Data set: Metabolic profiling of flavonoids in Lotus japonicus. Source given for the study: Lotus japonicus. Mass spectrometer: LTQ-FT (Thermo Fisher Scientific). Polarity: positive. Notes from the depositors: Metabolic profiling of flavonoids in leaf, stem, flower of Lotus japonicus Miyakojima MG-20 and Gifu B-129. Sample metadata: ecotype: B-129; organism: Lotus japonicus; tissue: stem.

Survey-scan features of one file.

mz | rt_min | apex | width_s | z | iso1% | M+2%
816.984 | 4.94 | 5.9e4 | 19 | 1 | 29 | 56
814.987 | 4.94 | 5.7e4 | 20 | - | - | -
814.987 | 5.41 | 3.8e4 | 13 | - | - | -
1123.676 | 5.43 | 4.2e4 | 6 | 1 | 63 | 20
271.188 | 5.44 | 4.5e4 | 11 | 1 | 15 | -
557.148 | 5.91 | 6.0e4 | 8 | 1 | 20 | 7
652.229 | 6.06 | 5.8e4 | 8 | 1 | 26 | 7
490.176 | 6.10 | 8.9e4 | 11 | 1 | 19 | 5
810.414 | 6.11 | 6.4e4 | 40 | - | - | -
504.192 | 6.13 | 1.9e5 | 10 | 1 | 20 | 2
609.280 | 6.15 | 9.4e4 | 68 | 1 | 33 | -
564.213 | 6.16 | 2.5e5 | 7 | 1 | 21 | 4
455.116 | 6.16 | 1.6e5 | 8 | 1 | 17 | 6
389.165 | 6.16 | 8.8e4 | 10 | 1 | 17 | -
439.142 | 6.18 | 7.4e4 | 8 | 1 | 16 | -
434.187 | 6.18 | 4.0e4 | 7 | 1 | 22 | -
705.184 | 6.31 | 1.6e5 | 7 | 1 | 27 | 6
684.255 | 6.31 | 9.0e4 | 8 | 1 | 26 | 6
689.211 | 6.33 | 9.8e4 | 7 | 1 | 28 | 5
395.095 | 6.41 | 5.7e4 | 8 | 1 | 15 | 6
374.165 | 6.41 | 5.0e4 | 6 | 1 | 16 | -
707.221 | 6.58 | 8.1e4 | 19 | - | - | -
458.187 | 6.60 | 8.0e4 | 7 | 1 | 20 | -
325.112 | 6.60 | 4.7e4 | 3 | 1 | 11 | -
543.132 | 6.61 | 1.3e5 | 12 | - | - | -
490.176 | 6.61 | 3.8e4 | 8 | 1 | 23 | -
360.150 | 6.63 | 3.1e5 | 14 | 1 | 12 | -
381.079 | 6.63 | 1.6e5 | 8 | 1 | 14 | 8
365.105 | 6.63 | 1.1e5 | 19 | 1 | 13 | -
705.184 | 6.63 | 5.1e4 | 11 | 1 | 29 | 7
504.192 | 6.65 | 1.1e5 | 7 | 1 | 20 | -
325.113 | 6.65 | 9.1e4 | 7 | 1 | 12 | -
342.139 | 6.65 | 6.0e4 | 7 | 1 | 13 | -
649.218 | 6.65 | 5.7e4 | 6 | 1 | 27 | -
666.245 | 6.65 | 5.2e4 | 7 | 1 | 30 | -
525.121 | 6.65 | 4.8e4 | 7 | 1 | 19 | 7
360.146 | 6.65 | 4.8e4 | 16 | - | - | -
522.203 | 6.66 | 2.2e5 | 11 | 1 | 19 | 3
527.158 | 6.66 | 1.0e5 | 13 | - | - | -
684.255 | 6.66 | 7.8e4 | 10 | 1 | 28 | 8
689.211 | 6.66 | 6.5e4 | 11 | 1 | 28 | -
509.147 | 6.66 | 4.2e4 | 7 | 1 | 20 | -
305.134 | 6.97 | 8.2e4 | 7 | 1 | 13 | -
810.916 | 7.07 | 5.1e4 | 67 | - | - | -
560.128 | 7.15 | 3.8e4 | 5 | - | - | -
664.116 | 7.17 | 1.3e5 | 6 | 1 | 20 | -
666.223 | 7.18 | 1.5e5 | 5 | 1 | 29 | 6
667.169 | 7.20 | 1.7e5 | 6 | 1 | 22 | -
340.124 | 7.20 | 1.3e5 | 5 | 1 | 11 | -
361.053 | 7.21 | 4.3e4 | 10 | - | - | -
345.079 | 7.21 | 4.0e4 | 9 | - | - | -
814.987 | 7.49 | 6.6e4 | 29 | 1 | 33 | 102
228.134 | 10.16 | 6.4e4 | 4 | 1 | 7 | -
322.106 | 12.54 | 5.6e4 | 21 | 1 | 11 | -
322.106 | 12.92 | 1.9e5 | 10 | 1 | 11 | 4
643.206 | 12.92 | 3.8e4 | 8 | 1 | 23 | 10
461.260 | 13.24 | 4.3e4 | 9 | 1 | 23 | -
839.406 | 13.28 | 5.3e4 | 17 | - | - | -
814.987 | 13.58 | 4.9e4 | 32 | 1 | 32 | 103
434.202 | 14.20 | 9.5e4 | 8 | 1 | 21 | -
268.104 | 14.57 | 1.2e5 | 7 | 1 | 9 | -
321.099 | 15.05 | 6.0e4 | 8 | 2 | 20 | -
321.099 | 15.26 | 1.0e5 | 12 | 2 | 30 | -
321.099 | 15.34 | 2.9e5 | 5 | 2 | 23 | -
641.190 | 15.37 | 7.4e5 | 8 | 1 | 21 | 9
320.595 | 15.37 | 5.6e4 | 7 | - | - | -
663.172 | 15.37 | 3.8e4 | 9 | 1 | 27 | 13
383.145 | 15.44 | 5.3e4 | 9 | 1 | 23 | -
814.987 | 15.93 | 4.7e4 | 12 | 1 | 30 | 90
816.984 | 16.58 | 3.8e4 | 15 | 1 | 28 | 55
360.176 | 17.13 | 4.2e4 | 10 | 1 | 17 | -
374.108 | 17.43 | 3.8e4 | 13 | 1 | 16 | -
439.192 | 18.77 | 1.1e5 | 11 | 1 | 19 | 2
444.147 | 18.78 | 7.6e4 | 12 | 1 | 17 | -
282.095 | 19.18 | 1.3e5 | 15 | - | - | -
538.192 | 19.20 | 1.8e5 | 14 | 2 | 49 | -
277.139 | 19.20 | 1.2e5 | 17 | 1 | 11 | -
408.639 | 19.20 | 6.5e4 | 16 | 2 | 37 | -
536.245 | 19.20 | 3.8e4 | 17 | 1 | 26 | 7
541.200 | 19.21 | 2.0e5 | 15 | 1 | 25 | -
546.178 | 19.21 | 1.0e5 | 15 | 2 | 51 | -
519.218 | 19.23 | 8.5e4 | 14 | 1 | 20 | -
550.175 | 19.23 | 7.4e4 | 14 | 2 | 41 | -
416.625 | 19.23 | 6.0e4 | 15 | 2 | 34 | -
667.744 | 19.23 | 4.9e4 | 13 | 2 | 60 | -
409.141 | 19.77 | 5.1e4 | 22 | - | - | -
416.625 | 19.79 | 1.7e5 | 21 | - | - | -
546.178 | 19.82 | 1.4e5 | 19 | - | - | -
550.676 | 19.82 | 4.5e4 | 18 | - | - | -
519.218 | 19.83 | 4.7e5 | 13 | 1 | 23 | 3
538.191 | 19.83 | 4.3e5 | 21 | 2 | 49 | -
541.200 | 19.83 | 2.7e5 | 20 | 1 | 25 | -
422.165 | 19.83 | 1.4e5 | 14 | - | - | -
536.245 | 19.83 | 6.4e4 | 17 | - | - | -
260.113 | 19.85 | 1.8e5 | 18 | 1 | 12 | 2
277.139 | 19.86 | 2.3e5 | 19 | 1 | 14 | -
408.639 | 19.86 | 1.3e5 | 22 | - | - | -
420.622 | 19.86 | 9.1e4 | 20 | 2 | 39 | -
282.095 | 19.88 | 2.9e5 | 21 | 1 | 11 | -
550.175 | 19.88 | 8.7e4 | 19 | 1 | 47 | 35
421.621 | 19.89 | 5.5e4 | 22 | - | - | -
538.182 | 19.89 | 5.1e4 | 22 | 2 | 54 | -
810.414 | 19.91 | 1.0e5 | 785 | - | - | -
417.127 | 19.91 | 5.5e4 | 19 | 2 | 26 | -
422.620 | 19.93 | 4.2e4 | 20 | 2 | 34 | -
546.679 | 19.94 | 6.7e4 | 20 | - | - | -
260.113 | 20.18 | 3.9e4 | 24 | - | - | -
687.210 | 20.69 | 6.1e4 | 9 | 1 | 33 | 6
595.144 | 21.24 | 4.0e4 | 13 | 1 | 33 | 5
480.171 | 21.53 | 8.4e4 | 10 | 1 | 19 | 2
485.126 | 21.53 | 5.4e4 | 10 | 1 | 21 | -
814.987 | 21.92 | 6.9e4 | 12 | 1 | 29 | 96
814.987 | 22.64 | 4.1e4 | 6 | 1 | 33 | -
816.984 | 22.65 | 4.6e4 | 6 | 1 | 25 | 49
542.223 | 22.80 | 3.5e5 | 15 | 2 | 46 | -
545.231 | 22.80 | 2.6e5 | 13 | 1 | 23 | -
550.209 | 22.80 | 2.2e5 | 14 | 2 | 51 | -
554.206 | 22.80 | 1.5e5 | 14 | - | - | -
672.783 | 22.80 | 1.0e5 | 15 | 1 | 29 | -
576.161 | 22.80 | 5.4e4 | 17 | 1 | 42 | 10
555.706 | 22.80 | 5.3e4 | 14 | 2 | 93 | -
523.249 | 22.82 | 4.0e5 | 12 | 1 | 23 | 3
424.181 | 22.82 | 7.2e4 | 12 | 1 | 18 | -
523.240 | 22.82 | 5.0e4 | 13 | 1 | 18 | -
540.276 | 22.82 | 3.9e4 | 17 | 1 | 26 | -
284.110 | 22.83 | 2.5e5 | 11 | 1 | 12 | -
419.649 | 22.83 | 8.5e4 | 16 | 2 | 41 | -
411.662 | 22.85 | 9.7e4 | 17 | 2 | 35 | -
555.204 | 22.85 | 9.2e4 | 12 | - | - | -
673.285 | 22.85 | 5.3e4 | 14 | 2 | 56 | -
279.155 | 22.86 | 1.3e5 | 10 | 1 | 11 | -
554.708 | 22.86 | 7.3e4 | 15 | - | - | -
423.646 | 22.86 | 5.4e4 | 15 | 2 | 33 | -
811.417 | 22.86 | 4.1e4 | 485 | - | - | -
279.155 | 22.91 | 1.1e5 | 6 | 1 | 13 | -
609.280 | 22.97 | 2.2e5 | 29 | 1 | 35 | 7
383.095 | 22.97 | 1.4e5 | 10 | 1 | 16 | -
644.216 | 22.97 | 3.9e4 | 10 | 1 | 27 | -
591.715 | 22.97 | 3.9e4 | 8 | 2 | 48 | -
743.200 | 23.00 | 1.4e5 | 9 | 1 | 34 | 7
378.139 | 23.00 | 9.5e4 | 10 | 1 | 18 | -
441.208 | 23.00 | 5.3e4 | 11 | 1 | 23 | -
806.268 | 23.00 | 3.8e4 | 8 | 1 | 34 | -
474.173 | 23.22 | 2.3e5 | 10 | 1 | 21 | 2
773.213 | 24.44 | 8.8e4 | 8 | 1 | 34 | 10
483.207 | 24.50 | 6.1e4 | 9 | 1 | 18 | -
465.102 | 24.69 | 4.5e4 | 38 | 1 | 28 | -
453.296 | 24.78 | 7.8e4 | 13 | 1 | 28 | -
609.192 | 24.78 | 4.4e4 | 9 | 1 | 26 | -
409.187 | 24.80 | 1.2e5 | 9 | 1 | 27 | -
205.097 | 24.80 | 9.9e4 | 11 | 1 | 9 | -
623.208 | 24.83 | 6.9e5 | 11 | 1 | 30 | 5
441.100 | 24.83 | 6.6e4 | 11 | 1 | 18 | -
311.604 | 24.83 | 5.1e4 | 10 | 2 | 19 | -
766.266 | 24.89 | 6.9e4 | 9 | 1 | 45 | 9
651.239 | 24.93 | 1.4e5 | 9 | 1 | 33 | 8
593.197 | 24.94 | 1.3e5 | 10 | 1 | 30 | 5
448.194 | 24.98 | 4.8e4 | 9 | 1 | 22 | -
611.160 | 25.03 | 4.0e5 | 19 | - | - | -
612.164 | 25.11 | 1.1e5 | 20 | - | - | -
405.022 | 25.56 | 3.9e4 | 13 | 1 | 12 | -
935.402 | 25.65 | 5.4e4 | 9 | 2 | 94 | -
433.134 | 25.69 | 4.1e4 | 10 | 1 | 20 | -
387.126 | 25.73 | 4.9e4 | 9 | 1 | 17 | -
579.149 | 26.14 | 5.9e4 | 10 | 1 | 34 | 6
287.055 | 26.56 | 4.0e4 | 9 | 1 | 16 | -
450.111 | 26.59 | 4.9e5 | 27 | 1 | 7 | 2
224.552 | 26.59 | 1.2e5 | 24 | 2 | 28 | -
897.207 | 26.59 | 7.5e4 | 24 | 1 | 46 | 18
450.104 | 26.59 | 6.5e4 | 23 | 1 | 11 | 16
789.208 | 26.59 | 5.3e4 | 8 | 1 | 34 | -
449.107 | 26.66 | 2.9e6 | 26 | - | - | -
224.554 | 26.66 | 3.2e5 | 24 | 1 | 1 | -
434.202 | 26.93 | 1.8e5 | 10 | 1 | 19 | -
439.157 | 26.93 | 1.8e5 | 11 | 1 | 19 | 2
399.165 | 26.95 | 7.7e4 | 10 | - | - | -
741.223 | 27.20 | 1.7e5 | 8 | 1 | 37 | 9
455.116 | 27.38 | 3.5e5 | 10 | 1 | 22 | 2
887.242 | 27.38 | 1.1e5 | 8 | 1 | 42 | 9
919.179 | 27.38 | 6.0e4 | 7 | 1 | 43 | 19
455.109 | 27.38 | 4.7e4 | 10 | 1 | 20 | 16
433.134 | 27.39 | 1.1e6 | 10 | 1 | 17 | 2
433.128 | 27.39 | 1.4e5 | 9 | 1 | 20 | 13
216.567 | 27.39 | 9.2e4 | 8 | - | - | -
903.206 | 27.39 | 6.2e4 | 8 | 1 | 38 | 15
927.174 | 27.39 | 4.4e4 | 7 | 1 | 41 | 48
216.566 | 27.39 | 3.8e4 | 11 | 2 | 25 | -
346.112 | 27.47 | 9.0e4 | 6 | - | - | -
368.095 | 27.54 | 1.3e5 | 11 | 1 | 15 | -
713.201 | 27.54 | 5.5e4 | 8 | 1 | 36 | -
363.140 | 27.55 | 2.4e5 | 10 | 1 | 16 | -
745.138 | 27.55 | 8.3e4 | 10 | 1 | 29 | 7
753.132 | 27.55 | 6.9e4 | 10 | 1 | 28 | 52
594.166 | 27.55 | 5.9e4 | 8 | 1 | 27 | 4
346.113 | 27.57 | 1.8e5 | 10 | 1 | 15 | -
919.271 | 27.80 | 6.8e4 | 9 | 1 | 41 | 12
795.195 | 27.82 | 1.0e5 | 11 | 1 | 38 | 11
773.213 | 27.83 | 9.0e5 | 9 | 1 | 35 | 9
386.607 | 27.83 | 7.5e4 | 9 | 2 | 34 | -
611.160 | 27.83 | 4.4e4 | 10 | 1 | 26 | -
476.176 | 27.86 | 6.5e5 | 10 | 1 | 20 | 1
934.318 | 27.86 | 2.4e5 | 9 | 1 | 46 | 13
238.088 | 27.86 | 5.4e4 | 9 | - | - | -
481.132 | 27.88 | 1.8e5 | 12 | 1 | 20 | 2
939.274 | 27.88 | 9.6e4 | 8 | 1 | 44 | 14
971.210 | 27.88 | 7.8e4 | 9 | 1 | 44 | 16
979.205 | 27.88 | 5.7e4 | 10 | 1 | 51 | 60
955.238 | 27.88 | 4.2e4 | 10 | 1 | 48 | 15
389.217 | 28.12 | 5.7e4 | 9 | 1 | 22 | -
1123.676 | 28.17 | 1.1e5 | 232 | 1 | 68 | -
582.275 | 28.54 | 4.2e4 | 8 | 1 | 25 | -
422.195 | 28.59 | 7.0e4 | 10 | 1 | 17 | -
611.160 | 28.61 | 4.1e4 | 9 | 1 | 29 | -
506.187 | 28.64 | 8.2e4 | 8 | 1 | 24 | -
419.097 | 28.66 | 2.7e5 | 29 | 1 | 20 | 2
814.987 | 28.66 | 4.5e4 | 7 | 1 | 41 | 93
759.144 | 28.68 | 5.9e4 | 15 | 1 | 45 | -
376.038 | 28.68 | 3.9e4 | 27 | 1 | 24 | 97
503.116 | 28.75 | 4.4e4 | 14 | 1 | 27 | -
543.047 | 28.75 | 4.2e4 | 17 | - | - | -
535.053 | 28.77 | 8.7e4 | 15 | 1 | 24 | 12
500.107 | 28.77 | 5.1e4 | 12 | 2 | 45 | -
467.118 | 28.79 | 1.3e5 | 10 | 1 | 23 | -
463.116 | 28.79 | 8.1e4 | 9 | - | - | -
449.108 | 28.79 | 4.5e4 | 10 | 1 | 24 | -
856.286 | 28.80 | 8.0e4 | 8 | 1 | 43 | 11
241.071 | 28.80 | 6.2e4 | 12 | - | - | -
380.076 | 28.80 | 6.0e4 | 15 | 2 | 35 | -
463.123 | 28.88 | 7.9e5 | 22 | 1 | 24 | 2
252.405 | 28.88 | 5.8e4 | 4 | - | - | -
463.116 | 28.90 | 1.0e5 | 15 | 1 | 25 | -
231.562 | 28.90 | 5.2e4 | 20 | - | - | -
779.200 | 28.91 | 3.6e5 | 26 | 1 | 39 | 10
252.409 | 28.91 | 6.1e4 | 7 | - | - | -
252.406 | 28.91 | 6.0e4 | 8 | - | - | -
493.134 | 28.91 | 5.7e4 | 59 | 1 | 22 | -
776.192 | 28.91 | 4.4e4 | 7 | 2 | 60 | -
376.038 | 28.91 | 3.8e4 | 64 | 1 | 14 | -
456.207 | 28.93 | 2.6e5 | 10 | 1 | 18 | -
456.200 | 28.93 | 3.8e4 | 8 | 1 | 21 | -
461.163 | 28.94 | 1.1e5 | 10 | 1 | 19 | -
478.192 | 28.99 | 4.4e4 | 8 | 1 | 23 | -
404.228 | 29.02 | 6.1e4 | 9 | 1 | 19 | -
1154.799 | 29.09 | 3.9e4 | 11 | 1 | 27 | -
595.166 | 29.10 | 4.1e5 | 10 | 1 | 28 | 4
433.106 | 29.10 | 4.8e4 | 10 | - | - | -
919.271 | 29.10 | 4.6e4 | 9 | 1 | 47 | 20
757.217 | 29.12 | 9.8e6 | 9 | 1 | 30 | 7
378.609 | 29.12 | 1.0e6 | 9 | 2 | 27 | -
433.113 | 29.12 | 3.5e5 | 11 | 1 | 25 | 3
252.409 | 29.12 | 3.5e5 | 5 | - | - | -
378.605 | 29.12 | 2.9e5 | 11 | 2 | 40 | -
252.407 | 29.12 | 2.5e5 | 9 | 3 | 25 | -
252.740 | 29.12 | 6.4e4 | 5 | - | - | -
973.309 | 29.12 | 5.6e4 | 10 | 1 | 46 | 16
252.743 | 29.12 | 5.2e4 | 11 | - | - | -
421.182 | 29.12 | 4.0e4 | 12 | 1 | 24 | -
1081.324 | 29.12 | 3.8e4 | 9 | 1 | 64 | 16
252.406 | 29.17 | 2.2e5 | 5 | - | - | -
814.988 | 29.17 | 4.2e4 | 12 | 1 | 30 | 105
776.192 | 29.20 | 6.9e4 | 14 | 2 | 81 | -
544.298 | 29.26 | 1.2e5 | 9 | 1 | 27 | -
886.260 | 29.38 | 2.0e5 | 9 | 1 | 47 | 12
908.242 | 29.38 | 1.7e5 | 9 | 1 | 44 | 12
365.155 | 29.49 | 4.7e4 | 5 | 1 | 16 | -
365.155 | 29.54 | 5.5e4 | 6 | 1 | 14 | -
231.562 | 29.64 | 3.8e4 | 24 | 2 | 17 | -
886.260 | 29.69 | 8.8e5 | 9 | 1 | 42 | 13
443.131 | 29.69 | 7.6e4 | 9 | 2 | 38 | -
903.287 | 29.69 | 6.3e4 | 7 | 1 | 54 | 20
454.155 | 29.69 | 6.1e4 | 8 | 1 | 18 | -
1348.375 | 29.69 | 4.0e4 | 8 | 1 | 64 | 35
908.242 | 29.70 | 4.4e5 | 9 | 1 | 41 | 12
454.122 | 29.70 | 3.8e4 | 10 | 2 | 40 | -
404.155 | 29.78 | 1.1e5 | 10 | 1 | 22 | -
421.182 | 29.78 | 7.6e4 | 10 | 1 | 17 | -
426.137 | 29.78 | 5.7e4 | 9 | 1 | 17 | -
928.235 | 29.78 | 4.0e4 | 11 | 1 | 17 | -
892.247 | 29.90 | 5.8e4 | 9 | 1 | 44 | 11
870.265 | 29.92 | 8.8e4 | 9 | 1 | 48 | 14
460.218 | 29.95 | 4.2e4 | 10 | 1 | 23 | -
465.173 | 29.99 | 3.9e4 | 10 | 1 | 23 | -
829.239 | 30.06 | 9.5e4 | 8 | 1 | 46 | 12
870.302 | 30.22 | 1.1e5 | 8 | 1 | 47 | 13
843.218 | 30.58 | 1.3e5 | 8 | 1 | 42 | 12
862.239 | 30.72 | 2.6e5 | 8 | 1 | 42 | 12
524.140 | 30.72 | 6.3e4 | 10 | 1 | 24 | 2
588.192 | 30.85 | 1.2e5 | 10 | 1 | 27 | -
610.174 | 30.85 | 8.5e4 | 10 | 1 | 27 | 4
370.171 | 30.92 | 4.0e4 | 10 | 1 | 19 | -
727.171 | 30.98 | 6.6e4 | 10 | 1 | 36 | 8
749.189 | 31.07 | 1.1e5 | 9 | 1 | 37 | 8
433.113 | 31.07 | 8.5e4 | 29 | - | - | -
595.165 | 31.07 | 5.0e4 | 9 | 1 | 30 | -
727.207 | 31.08 | 6.3e5 | 9 | 1 | 37 | 8
363.604 | 31.08 | 4.9e4 | 9 | 2 | 24 | -
843.254 | 31.13 | 1.3e5 | 9 | 1 | 46 | 12
510.179 | 31.13 | 6.0e4 | 9 | 1 | 22 | -
865.236 | 31.15 | 5.7e4 | 9 | 1 | 42 | 11
757.218 | 31.37 | 4.6e4 | 9 | 1 | 41 | 12
633.142 | 31.48 | 4.9e4 | 10 | 1 | 28 | -
611.160 | 31.49 | 2.8e5 | 9 | 1 | 29 | 6
475.217 | 31.54 | 4.4e4 | 31 | 1 | 21 | -
843.254 | 31.56 | 1.5e5 | 11 | 1 | 41 | 11
865.236 | 31.56 | 6.2e4 | 13 | 1 | 39 | 12
886.260 | 31.61 | 3.9e4 | 9 | 1 | 38 | 13
480.168 | 31.70 | 7.8e4 | 9 | 1 | 25 | 4
510.179 | 31.70 | 4.3e4 | 9 | 1 | 22 | -
727.207 | 31.77 | 1.6e5 | 8 | 1 | 34 | 7
611.160 | 31.87 | 1.1e6 | 10 | 1 | 29 | 5
1243.294 | 31.87 | 9.3e4 | 8 | 1 | 60 | 22
305.580 | 31.87 | 9.0e4 | 9 | 2 | 26 | -
305.578 | 31.87 | 4.0e4 | 10 | 2 | 57 | -
449.108 | 31.87 | 3.9e4 | 9 | 1 | 23 | -
633.142 | 31.89 | 1.2e5 | 11 | 1 | 30 | 4
679.223 | 31.95 | 1.1e5 | 10 | 1 | 35 | 7
714.260 | 31.95 | 9.7e4 | 10 | 1 | 36 | 10
719.215 | 31.95 | 4.5e4 | 9 | 1 | 28 | 10
799.228 | 32.00 | 6.0e4 | 9 | 1 | 41 | 14
886.260 | 32.10 | 4.0e4 | 8 | 1 | 37 | 11
480.168 | 32.38 | 8.1e4 | 17 | 1 | 22 | -
814.276 | 32.70 | 3.8e4 | 7 | 1 | 42 | 8
586.249 | 32.85 | 4.5e4 | 9 | 1 | 30 | -
627.155 | 32.94 | 1.4e5 | 13 | 1 | 29 | 5
914.255 | 32.96 | 5.4e4 | 9 | 1 | 39 | 12
481.134 | 33.04 | 4.6e4 | 10 | 1 | 27 | -
681.276 | 33.07 | 2.6e5 | 8 | 1 | 35 | 7
668.276 | 33.07 | 4.4e4 | 9 | 1 | 34 | -
744.271 | 33.12 | 5.0e4 | 10 | 1 | 40 | -
581.150 | 33.14 | 1.6e5 | 10 | 1 | 29 | 5
595.165 | 33.16 | 9.4e5 | 9 | 1 | 28 | 4
1211.305 | 33.16 | 6.2e4 | 8 | 1 | 60 | 23
709.234 | 33.16 | 5.0e4 | 10 | 1 | 33 | 7
617.148 | 33.17 | 1.2e5 | 11 | 1 | 26 | 5
297.583 | 33.17 | 8.3e4 | 8 | 2 | 22 | -
697.161 | 33.19 | 1.1e5 | 10 | 1 | 33 | 7
564.171 | 33.19 | 8.6e4 | 10 | 1 | 30 | 5
595.165 | 33.92 | 5.8e6 | 10 | 1 | 23 | 4
297.583 | 33.92 | 6.2e5 | 10 | 2 | 18 | -
911.218 | 33.92 | 6.4e4 | 10 | 2 | 87 | -
298.082 | 33.92 | 5.3e4 | 10 | 2 | 22 | -
814.987 | 33.92 | 4.3e4 | 13 | - | - | -
1251.237 | 33.92 | 4.2e4 | 11 | 1 | 66 | 68
816.985 | 33.92 | 3.8e4 | 14 | 1 | 34 | 55
297.580 | 33.94 | 2.0e5 | 10 | 2 | 57 | -
618.151 | 33.94 | 6.2e4 | 16 | 1 | 18 | -
595.154 | 33.96 | 5.3e5 | 10 | 1 | 30 | -
1211.305 | 33.96 | 3.4e5 | 12 | 1 | 61 | 23
433.113 | 33.96 | 1.3e5 | 11 | 1 | 21 | -
1243.242 | 33.96 | 5.9e4 | 11 | 1 | 54 | 27
614.139 | 33.96 | 5.6e4 | 12 | 2 | 61 | -
617.148 | 34.00 | 2.2e5 | 16 | - | - | -
540.190 | 34.00 | 4.1e4 | 9 | 1 | 27 | -
647.158 | 34.30 | 3.8e4 | 9 | 1 | 34 | -
625.176 | 34.32 | 3.4e5 | 9 | 1 | 33 | 5
586.253 | 34.32 | 4.6e4 | 9 | 1 | 29 | -
670.270 | 34.37 | 3.3e5 | 11 | 1 | 34 | 7
297.583 | 34.37 | 1.1e5 | 9 | 2 | 22 | -
297.580 | 34.37 | 4.9e4 | 8 | 2 | 47 | -
617.148 | 34.37 | 4.9e4 | 12 | 1 | 30 | -
595.165 | 34.38 | 1.2e6 | 10 | 1 | 29 | 4
635.233 | 34.38 | 6.1e5 | 9 | 1 | 35 | 6
675.226 | 34.38 | 1.3e5 | 11 | 1 | 34 | 7
449.108 | 34.38 | 1.1e5 | 10 | 1 | 23 | -
317.617 | 34.38 | 4.7e4 | 9 | 2 | 31 | -
1327.461 | 34.38 | 4.5e4 | 8 | 1 | 64 | 30
1269.384 | 34.40 | 5.9e4 | 9 | 1 | 68 | 26
1322.506 | 34.40 | 4.9e4 | 9 | 1 | 71 | 27
411.140 | 34.58 | 4.5e4 | 10 | 1 | 22 | -
741.223 | 34.61 | 1.1e5 | 8 | 1 | 38 | 8
494.259 | 34.63 | 1.9e5 | 9 | 1 | 23 | 2
459.222 | 34.63 | 1.6e5 | 10 | 1 | 21 | 2
499.215 | 34.63 | 1.3e5 | 9 | 1 | 22 | -
477.233 | 34.63 | 4.1e4 | 8 | 1 | 21 | -
510.179 | 34.63 | 3.9e4 | 8 | 1 | 22 | -
933.265 | 34.69 | 4.8e4 | 12 | 1 | 49 | 15
1151.283 | 34.78 | 5.2e4 | 7 | 1 | 49 | 23
565.155 | 34.79 | 6.6e5 | 10 | 1 | 27 | 4
587.137 | 34.79 | 7.5e4 | 10 | 1 | 28 | 4
282.578 | 34.79 | 5.6e4 | 9 | 2 | 23 | -
681.276 | 34.89 | 8.4e4 | 11 | 1 | 36 | 8
779.236 | 34.94 | 5.2e4 | 10 | 1 | 35 | 11
774.281 | 34.96 | 1.1e5 | 10 | 1 | 37 | 10
549.254 | 34.98 | 1.3e5 | 11 | 1 | 26 | 3
611.160 | 34.99 | 2.0e5 | 10 | 1 | 28 | 5
584.291 | 34.99 | 6.7e4 | 12 | 1 | 26 | -
633.142 | 35.01 | 5.0e4 | 16 | 1 | 30 | -
542.208 | 35.04 | 1.0e5 | 11 | 1 | 24 | -
378.035 | 35.04 | 3.9e4 | 103 | - | - | -
556.260 | 35.06 | 5.4e4 | 10 | 1 | 22 | -
521.223 | 35.06 | 5.1e4 | 9 | 1 | 23 | -
804.292 | 35.06 | 4.7e4 | 13 | - | - | -
561.215 | 35.06 | 4.0e4 | 9 | 1 | 27 | -
741.223 | 35.19 | 1.0e5 | 9 | 1 | 37 | 8
830.271 | 35.21 | 1.2e5 | 10 | 1 | 42 | 6
795.234 | 35.23 | 1.2e5 | 10 | 1 | 39 | 9
835.226 | 35.23 | 5.8e4 | 10 | 1 | 42 | -
765.223 | 35.33 | 1.8e5 | 10 | 1 | 42 | 10
800.260 | 35.33 | 1.6e5 | 10 | 1 | 39 | 9
805.216 | 35.33 | 7.5e4 | 10 | 1 | 39 | 9
